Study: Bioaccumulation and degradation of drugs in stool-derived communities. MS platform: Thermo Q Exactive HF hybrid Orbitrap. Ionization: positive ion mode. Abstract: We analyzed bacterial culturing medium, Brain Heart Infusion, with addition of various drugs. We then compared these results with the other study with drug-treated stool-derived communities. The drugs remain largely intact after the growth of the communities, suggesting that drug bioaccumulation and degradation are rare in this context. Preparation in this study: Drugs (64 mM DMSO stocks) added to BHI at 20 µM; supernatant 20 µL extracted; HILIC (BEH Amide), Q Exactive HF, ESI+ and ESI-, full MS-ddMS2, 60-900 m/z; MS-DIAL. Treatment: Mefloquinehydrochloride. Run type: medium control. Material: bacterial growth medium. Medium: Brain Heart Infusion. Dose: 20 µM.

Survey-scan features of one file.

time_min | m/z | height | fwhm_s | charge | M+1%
2.95 | 193.0819 | 8.4e5 | 2 | - | -
2.95 | 265.2386 | 6.1e5 | 4 | - | -
2.95 | 388.2302 | 6.1e5 | 5 | - | -
2.95 | 158.0924 | 3.6e6 | 2 | - | -
2.95 | 457.2771 | 3.0e6 | 2 | - | -
2.95 | 336.1402 | 1.6e6 | 2 | - | -
2.95 | 174.1350 | 1.4e6 | 1 | - | -
2.95 | 582.3019 | 1.4e6 | 2 | 2 | 63
2.95 | 175.7699 | 1.1e6 | 2 | - | -
2.95 | 174.4715 | 1.0e6 | 1 | - | -
2.95 | 315.2026 | 1.0e6 | 4 | - | -
2.95 | 734.8710 | 9.7e5 | 1 | 2 | 70
2.95 | 241.1293 | 6.9e5 | 2 | - | -
2.95 | 114.1028 | 6.6e5 | 1 | - | -
2.95 | 275.1790 | 6.4e5 | 2 | - | -
2.95 | 533.2934 | 6.3e5 | 2 | - | -
2.95 | 108.0559 | 4.8e5 | 2 | - | -
2.96 | 293.2184 | 3.8e6 | 2 | - | -
2.96 | 263.0874 | 2.9e6 | 2 | - | -
2.96 | 577.2466 | 2.5e6 | 2 | - | -
2.96 | 317.1931 | 2.4e6 | 2 | - | -
2.96 | 643.3235 | 1.3e6 | 2 | - | -
2.96 | 322.7080 | 1.3e6 | 2 | 2 | 50
2.96 | 112.0871 | 1.2e6 | 3 | - | -
2.96 | 258.1869 | 9.9e5 | 3 | - | -
2.96 | 74.0244 | 8.3e5 | 2 | - | -
2.96 | 438.7361 | 7.3e5 | 3 | - | -
2.96 | 611.3047 | 6.7e5 | 4 | - | -
2.96 | 85.0769 | 6.6e5 | 2 | - | -
2.96 | 102.0916 | 6.3e5 | 3 | - | -
2.96 | 329.1935 | 5.7e5 | 4 | - | -
2.96 | 371.6629 | 5.4e5 | 2 | - | -
2.96 | 475.2876 | 5.3e5 | 4 | - | -
2.96 | 723.3506 | 4.1e5 | 3 | - | -
2.96 | 345.2131 | 3.9e5 | 3 | - | -
2.97 | 396.2366 | 3.3e6 | 2 | 2 | 42
2.97 | 490.2146 | 3.1e6 | 3 | 1 | 21
2.97 | 372.2242 | 2.8e6 | 2 | - | -
2.97 | 138.1366 | 2.7e6 | 2 | - | -
2.97 | 360.2240 | 1.9e6 | 3 | - | -
2.97 | 112.0758 | 1.5e6 | 2 | - | -
2.97 | 101.1076 | 1.1e6 | 2 | - | -
2.97 | 669.3510 | 9.9e5 | 2 | 2 | 67
2.97 | 191.0663 | 9.4e5 | 2 | - | -
2.97 | 146.6141 | 8.2e5 | 2 | - | -
2.97 | 431.2612 | 6.7e5 | 3 | - | -
2.97 | 321.1719 | 5.7e5 | 2 | - | -
2.97 | 220.0928 | 5.3e5 | 2 | - | -
2.97 | 335.1560 | 5.0e5 | 2 | - | -
2.97 | 97.0764 | 4.4e5 | 4 | - | -
2.97 | 257.2336 | 3.3e6 | 3 | - | -
2.97 | 430.2412 | 3.2e6 | 2 | 1 | 21
2.97 | 247.6579 | 3.0e6 | 3 | - | -
2.97 | 213.0983 | 2.9e6 | 4 | - | -
2.97 | 313.1869 | 1.0e6 | 2 | - | -
2.97 | 239.6480 | 5.6e5 | 3 | - | -
2.97 | 61.5385 | 5.6e5 | 2 | - | -
2.97 | 120.6073 | 4.6e5 | 3 | - | -
2.98 | 289.1871 | 2.9e6 | 3 | - | -
2.98 | 494.3086 | 2.5e6 | 3 | 1 | 29
2.98 | 70.0657 | 1.6e6 | 3 | - | -
2.98 | 533.2747 | 1.5e6 | 2 | - | -
2.98 | 346.2086 | 1.1e6 | 5 | - | -
2.98 | 390.2347 | 7.9e5 | 3 | - | -
2.98 | 411.2171 | 7.5e5 | 2 | - | -
2.98 | 517.2737 | 6.4e5 | 4 | - | -
2.98 | 201.1234 | 6.3e5 | 1 | - | -
2.99 | 391.2008 | 2.6e6 | 2 | - | -
2.99 | 257.1244 | 2.2e6 | 4 | - | -
2.99 | 391.1461 | 2.1e6 | 2 | - | -
2.99 | 285.1194 | 1.7e6 | 3 | - | -
2.99 | 347.2041 | 1.3e6 | 3 | - | -
2.99 | 260.0530 | 1.3e6 | 2 | - | -
2.99 | 657.3278 | 1.3e6 | 2 | 2 | 68
2.99 | 662.8226 | 1.2e6 | 3 | 2 | 94
2.99 | 558.3245 | 1.1e6 | 2 | - | -
2.99 | 257.1791 | 1.0e6 | 2 | - | -
2.99 | 493.1784 | 9.4e5 | 1 | - | -
2.99 | 231.6227 | 9.1e5 | 2 | - | -
2.99 | 447.2566 | 8.6e5 | 4 | - | -
2.99 | 402.2344 | 8.3e5 | 2 | - | -
2.99 | 219.1472 | 6.6e5 | 2 | - | -
2.99 | 633.3462 | 6.5e5 | 2 | - | -
2.99 | 604.2972 | 5.6e5 | 2 | - | -
2.99 | 439.5900 | 5.3e5 | 2 | 3 | 75
2.99 | 215.0875 | 3.3e5 | 2 | - | -
2.99 | 64.0884 | 3.3e5 | 3 | - | -
2.99 | 321.1405 | 3.9e6 | 2 | - | -
2.99 | 319.1977 | 2.2e6 | 3 | 1 | 18
2.99 | 262.1035 | 1.8e6 | 3 | - | -
2.99 | 522.7644 | 1.7e6 | 2 | 2 | 66
2.99 | 222.6557 | 1.5e6 | 5 | - | -
2.99 | 416.2981 | 1.2e6 | 4 | 1 | 32
2.99 | 489.2663 | 1.1e6 | 3 | - | -
2.99 | 416.2256 | 1.0e6 | 2 | - | -
2.99 | 249.0717 | 8.1e5 | 3 | - | -
2.99 | 534.2524 | 7.7e5 | 2 | - | -
2.99 | 267.1566 | 6.7e5 | 2 | - | -
2.99 | 64.0327 | 6.6e5 | 2 | - | -
2.99 | 695.3416 | 6.0e5 | 2 | - | -
2.99 | 367.8686 | 5.8e5 | 1 | - | -
2.99 | 258.1743 | 5.6e5 | 2 | - | -
2.99 | 474.2555 | 4.9e5 | 2 | - | -
2.99 | 285.6898 | 4.2e5 | 2 | - | -
2.99 | 406.2183 | 3.8e5 | 4 | - | -
2.99 | 358.2087 | 3.5e5 | 2 | - | -
3.00 | 347.1927 | 3.4e6 | 3 | 1 | 18
3.00 | 208.6527 | 3.2e6 | 4 | 2 | 20
3.00 | 251.1665 | 2.0e6 | 3 | - | -
3.00 | 318.1297 | 1.7e6 | 3 | - | -
3.00 | 219.1340 | 1.6e6 | 2 | - | -
3.00 | 375.1986 | 1.5e6 | 3 | - | -
3.00 | 473.2723 | 1.3e6 | 3 | - | -
3.00 | 221.0768 | 1.1e6 | 2 | - | -
3.00 | 314.1460 | 1.0e6 | 3 | - | -
3.00 | 578.7961 | 9.7e5 | 2 | 2 | 54
3.00 | 406.1569 | 6.2e5 | 2 | - | -
3.00 | 458.2378 | 5.8e5 | 3 | - | -
3.00 | 287.1481 | 5.6e5 | 2 | - | -
3.00 | 461.2723 | 5.3e5 | 3 | - | -
3.00 | 291.1742 | 4.8e5 | 2 | - | -
3.00 | 213.1344 | 4.1e5 | 2 | - | -
3.00 | 214.1015 | 3.6e5 | 4 | - | -
3.00 | 315.6998 | 3.4e5 | 3 | - | -
3.01 | 266.1788 | 3.0e6 | 2 | 2 | 31
3.01 | 319.1613 | 1.9e6 | 3 | - | -
3.01 | 333.1884 | 1.9e6 | 3 | - | -
3.01 | 388.2919 | 1.6e6 | 4 | 1 | 18
3.01 | 294.1482 | 1.6e6 | 2 | - | -
3.01 | 523.7530 | 1.1e6 | 3 | 2 | 44
3.01 | 662.3181 | 8.9e5 | 3 | - | -
3.01 | 226.0823 | 7.4e5 | 3 | - | -
3.01 | 230.1682 | 7.3e5 | 3 | - | -
3.01 | 244.1714 | 7.2e5 | 3 | - | -
3.01 | 225.6448 | 6.1e5 | 2 | - | -
3.01 | 457.7746 | 5.8e5 | 2 | - | -
3.01 | 233.1245 | 5.7e5 | 4 | - | -
3.01 | 418.2293 | 5.4e5 | 2 | - | -
3.01 | 223.1605 | 5.2e5 | 4 | - | -
3.01 | 322.1545 | 4.7e5 | 2 | - | -
3.01 | 377.2148 | 4.6e5 | 2 | - | -
3.01 | 445.3135 | 4.4e5 | 4 | - | -
3.01 | 588.2927 | 4.4e5 | 1 | - | -
3.01 | 256.6447 | 4.2e5 | 3 | - | -
3.01 | 211.6417 | 3.5e5 | 3 | - | -
3.01 | 323.2003 | 3.4e5 | 3 | - | -
3.01 | 459.3290 | 3.4e5 | 3 | - | -
3.02 | 270.1197 | 2.8e6 | 3 | 1 | 11
3.02 | 338.5129 | 1.8e6 | 3 | 3 | 48
3.02 | 649.8195 | 1.8e6 | 3 | 2 | 59
3.02 | 361.1830 | 1.6e6 | 3 | - | -
3.02 | 194.6496 | 1.5e6 | 3 | 2 | 19
3.02 | 163.1078 | 1.1e6 | 3 | - | -
3.02 | 405.2104 | 7.9e5 | 2 | - | -
3.02 | 237.1758 | 7.0e5 | 2 | - | -
3.02 | 409.7349 | 6.2e5 | 3 | - | -
3.02 | 349.2068 | 6.2e5 | 3 | - | -
3.02 | 376.1463 | 5.7e5 | 3 | - | -
3.02 | 448.2397 | 5.5e5 | 3 | - | -
3.02 | 429.2458 | 4.8e5 | 3 | - | -
3.02 | 287.2442 | 4.6e5 | 3 | - | -
3.02 | 418.2045 | 4.5e5 | 4 | - | -
3.02 | 434.2377 | 4.1e5 | 2 | - | -
3.02 | 344.1567 | 3.5e5 | 2 | - | -
3.02 | 258.1449 | 3.4e5 | 2 | - | -
3.02 | 327.6823 | 4.6e6 | 3 | 2 | 31
3.02 | 377.1305 | 3.6e6 | 3 | 1 | 14
3.02 | 467.7411 | 1.2e6 | 3 | 2 | 54
3.02 | 277.1506 | 1.1e6 | 2 | - | -
3.02 | 377.2031 | 9.2e5 | 3 | - | -
3.02 | 473.3449 | 8.4e5 | 3 | - | -
3.02 | 654.3577 | 7.7e5 | 2 | - | -
3.02 | 374.2152 | 6.7e5 | 3 | - | -
3.02 | 525.3152 | 6.0e5 | 3 | - | -
3.02 | 244.1239 | 5.1e5 | 2 | - | -
3.02 | 408.2091 | 4.6e5 | 5 | - | -
3.02 | 294.6894 | 4.0e5 | 3 | - | -
3.02 | 301.6848 | 3.5e5 | 6 | - | -
3.03 | 387.7125 | 2.4e6 | 3 | 2 | 32
3.03 | 205.1184 | 1.2e6 | 3 | - | -
3.03 | 271.1038 | 1.1e6 | 3 | - | -
3.03 | 551.2313 | 1.1e6 | 3 | - | -
3.03 | 215.6480 | 9.3e5 | 3 | - | -
3.03 | 526.7728 | 8.6e5 | 3 | 2 | 70
3.03 | 414.2167 | 7.8e5 | 3 | 2 | 45
3.03 | 383.2401 | 7.1e5 | 3 | 1 | 25
3.03 | 273.1735 | 7.1e5 | 3 | - | -
3.03 | 618.3091 | 6.6e5 | 2 | - | -
3.03 | 363.1988 | 5.2e5 | 2 | - | -
3.03 | 287.6729 | 5.0e5 | 2 | - | -
3.03 | 258.6789 | 4.9e5 | 3 | - | -
3.03 | 298.6852 | 4.9e5 | 2 | - | -
3.03 | 489.2254 | 4.4e5 | 2 | - | -
3.03 | 459.2563 | 4.3e5 | 3 | - | -
3.03 | 279.6773 | 4.3e5 | 4 | - | -
3.03 | 803.3776 | 4.2e5 | 2 | - | -
3.03 | 512.2464 | 4.0e5 | 2 | - | -
3.03 | 292.1629 | 3.7e5 | 2 | - | -
3.03 | 434.2227 | 3.2e5 | 2 | - | -
3.04 | 591.2939 | 4.3e6 | 2 | 2 | 69
